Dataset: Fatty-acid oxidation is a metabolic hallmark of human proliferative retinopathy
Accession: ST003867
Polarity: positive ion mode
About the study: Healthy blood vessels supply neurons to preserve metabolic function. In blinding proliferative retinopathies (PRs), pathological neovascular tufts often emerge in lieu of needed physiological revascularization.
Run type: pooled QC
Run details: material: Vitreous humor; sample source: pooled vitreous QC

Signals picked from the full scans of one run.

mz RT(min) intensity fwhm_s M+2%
263.128 1.69 4.4e6 6 -
391.285 1.69 3.3e6 5 3
411.181 1.69 3.0e6 5 -
133.065 1.69 2.8e6 4 -
307.118 1.69 2.3e6 5 -
297.083 1.70 5.4e6 5 12
149.045 1.70 4.3e6 4 7
190.072 1.70 2.3e6 4 6
463.132 1.70 1.7e6 3 18
149.024 1.71 1.6e7 2 -
315.254 1.71 9.9e6 4 1
199.170 1.73 3.2e6 5 -
111.117 1.73 2.7e6 4 -
279.160 1.74 2.6e7 5 1
205.086 1.74 1.3e7 4 -
484.255 1.74 1.2e7 4 3
506.240 1.74 2.1e6 4 5
149.024 1.75 5.9e7 4 1
163.076 1.75 4.8e6 4 -
269.100 1.76 5.3e6 3 5
249.185 1.76 2.2e6 5 -
531.409 1.77 5.8e6 4 5
120.089 1.79 4.1e6 2 -
124.087 1.79 3.3e6 10 -
413.218 1.79 2.0e6 4 -
135.081 1.80 1.5e7 3 -
214.090 1.80 1.2e7 15 -
452.323 1.80 5.0e6 4 -
119.086 1.82 5.3e7 4 -
133.065 1.82 3.8e6 2 -
358.260 1.83 3.7e7 4 2
323.222 1.83 1.9e6 4 -
291.196 1.83 1.8e6 6 -
394.237 1.83 1.7e6 4 35
214.090 1.84 1.3e7 3 -
123.080 1.84 3.1e6 6 -
83.060 1.84 3.0e6 2 -
85.076 1.84 2.2e6 3 -
136.084 1.84 2.0e6 12 -
397.202 1.85 8.5e6 12 -
415.224 1.85 2.1e6 7 -
415.227 1.85 2.9e6 11 -
119.084 1.85 2.7e6 7 -
98.984 1.86 3.0e6 2 -
267.173 1.87 1.4e7 4 2
120.089 1.87 6.5e6 2 -
211.110 1.87 4.0e6 4 -
344.244 1.88 2.0e6 3 -
291.181 1.89 2.3e6 3 -
437.194 1.92 1.7e7 12 -
107.086 1.92 3.0e6 12 -
158.027 1.92 2.6e6 19 -
415.213 1.93 4.4e8 12 4
119.086 1.93 7.0e7 9 -
432.239 1.93 4.9e7 4 3
399.252 1.93 4.0e7 3 2
135.081 1.93 2.4e7 5 -
281.139 1.93 2.3e7 12 1
460.270 1.93 8.3e6 7 3
295.118 1.93 7.3e6 12 -
163.076 1.93 2.3e6 4 -
212.020 1.93 2.0e6 4 -
147.065 1.93 1.7e6 12 -
453.168 1.94 4.4e6 9 4
209.154 1.95 3.6e6 2 -
338.342 1.96 1.6e7 4 2
387.194 1.96 1.3e7 4 2
285.095 1.96 2.0e6 4 -
226.181 1.97 2.1e7 4 -
228.196 1.97 1.6e7 4 1
244.191 1.97 7.0e6 4 -
208.170 1.97 5.2e6 3 -
209.154 1.97 5.1e6 3 -
191.143 1.97 3.2e6 4 -
383.328 1.97 3.1e6 3 -
173.133 1.97 2.8e6 4 -
290.160 1.97 1.9e6 4 -
119.086 1.98 3.8e7 3 -
198.186 1.98 5.2e6 5 -
217.108 1.99 2.5e6 4 -
265.004 2.00 2.0e6 4 -
327.265 2.01 2.3e6 4 -
192.139 2.01 1.8e6 3 -
191.165 2.02 3.7e7 3 -
115.112 2.02 1.5e7 3 -
354.337 2.02 6.7e6 3 -
173.154 2.02 6.0e6 3 -
213.147 2.02 2.9e6 3 -
156.139 2.02 2.4e6 4 -
100.076 2.02 2.1e6 4 -
117.091 2.03 3.8e6 3 -
256.264 2.03 1.8e6 3 -
170.118 2.04 9.0e6 3 -
225.197 2.04 8.4e6 2 -
158.154 2.04 7.8e6 3 -
153.091 2.04 5.1e6 4 -
249.207 2.04 2.0e6 3 -
188.129 2.04 2.0e6 3 -
172.134 2.05 7.4e6 4 -
155.107 2.05 5.0e6 4 -
297.134 2.05 4.9e6 14 9
336.327 2.05 2.8e6 6 -
125.096 2.05 2.1e6 4 -
431.207 2.05 2.1e6 5 -
123.081 2.06 7.7e6 4 -
169.086 2.06 4.2e6 4 -
97.065 2.06 2.2e6 4 -
137.096 2.06 2.1e6 4 -
115.076 2.06 1.9e6 4 -
383.280 2.06 1.8e6 3 -
343.260 2.06 1.8e6 3 -
228.196 2.06 6.7e7 3 -
152.071 2.06 2.2e7 3 -
226.181 2.06 2.1e7 3 2
181.026 2.06 1.3e7 3 -
193.159 2.06 8.1e6 3 -
244.191 2.06 8.1e6 3 -
211.170 2.06 7.4e6 3 4
298.275 2.06 7.2e6 2 -
280.264 2.06 6.2e6 2 -
199.181 2.06 6.0e6 2 -
359.244 2.06 5.1e6 3 -
401.291 2.06 5.1e6 3 -
175.149 2.06 4.6e6 3 -
256.228 2.06 4.3e6 2 -
291.196 2.06 4.1e6 2 -
341.233 2.06 4.0e6 3 -
323.222 2.06 3.3e6 3 -
245.139 2.06 2.7e6 3 -
455.197 2.06 2.6e6 3 62
212.165 2.06 2.4e6 3 -
365.270 2.06 2.3e6 2 -
198.053 2.06 2.3e6 3 -
183.102 2.06 2.3e6 4 -
121.101 2.06 2.1e6 4 -
227.128 2.06 2.0e6 4 -
111.081 2.06 1.9e6 4 -
305.212 2.06 1.8e6 3 -
109.101 2.07 7.3e6 4 -
242.212 2.07 2.2e6 3 -
192.051 2.07 1.9e6 5 -
348.057 2.07 1.8e6 2 -
165.076 2.09 3.6e6 6 -
299.150 2.09 2.3e6 7 -
140.107 2.10 3.7e6 8 -
214.090 2.11 2.5e7 6 -
158.027 2.11 5.3e6 6 -
135.081 2.12 7.8e6 6 -
124.087 2.20 2.3e6 9 -
124.087 2.32 1.2e7 10 -
158.027 2.40 2.6e6 18 -
228.196 2.45 8.0e7 2 1
193.159 2.45 9.4e6 2 -
211.170 2.45 8.5e6 2 -
175.148 2.45 5.6e6 2 -
256.228 2.45 3.8e6 3 -
199.181 2.45 3.5e6 2 -
359.244 2.45 2.5e6 3 -
226.181 2.46 2.2e7 2 2
244.191 2.46 8.5e6 2 -
200.165 2.47 2.6e6 3 -
212.165 2.48 2.3e6 3 -
155.107 2.53 3.3e6 3 -
172.134 2.54 7.0e6 3 -
109.101 2.54 3.1e6 3 -
155.107 2.58 6.8e6 7 -
171.150 2.59 5.4e6 34 -
109.101 2.59 3.9e6 4 -
135.081 2.59 3.5e6 10 -
172.134 2.60 1.2e7 8 -
171.150 2.63 1.2e7 3 -
82.053 2.66 1.7e6 3 -
123.079 2.66 1.7e6 3 -
135.081 2.70 1.3e7 3 -
321.132 2.72 5.4e6 6 1
373.039 2.72 4.5e6 7 2
170.118 2.72 3.9e6 10 -
165.076 2.73 6.6e6 6 -
368.083 2.77 5.5e6 14 -
147.065 2.77 2.0e6 13 -
299.150 2.78 5.4e6 14 1
107.086 2.78 2.0e6 14 -
135.081 2.79 1.5e7 9 -
177.040 2.79 3.8e6 17 1
129.055 2.79 2.9e6 14 -
165.076 2.80 7.9e6 5 1
141.018 2.80 2.2e6 12 -
158.027 2.85 2.5e6 55 -
113.035 2.95 2.7e6 12 -
366.068 2.95 3.0e6 3 -
135.081 2.97 3.7e6 3 -
113.035 3.02 1.0e7 3 -
195.088 3.02 7.6e6 10 -
135.081 3.02 3.9e6 5 -
198.186 3.02 2.6e6 27 -
151.006 3.05 5.4e6 5 -
135.081 3.08 3.6e6 2 -
151.006 3.11 5.2e6 27 -
223.027 3.11 2.1e6 33 -
113.035 3.18 1.5e7 4 1
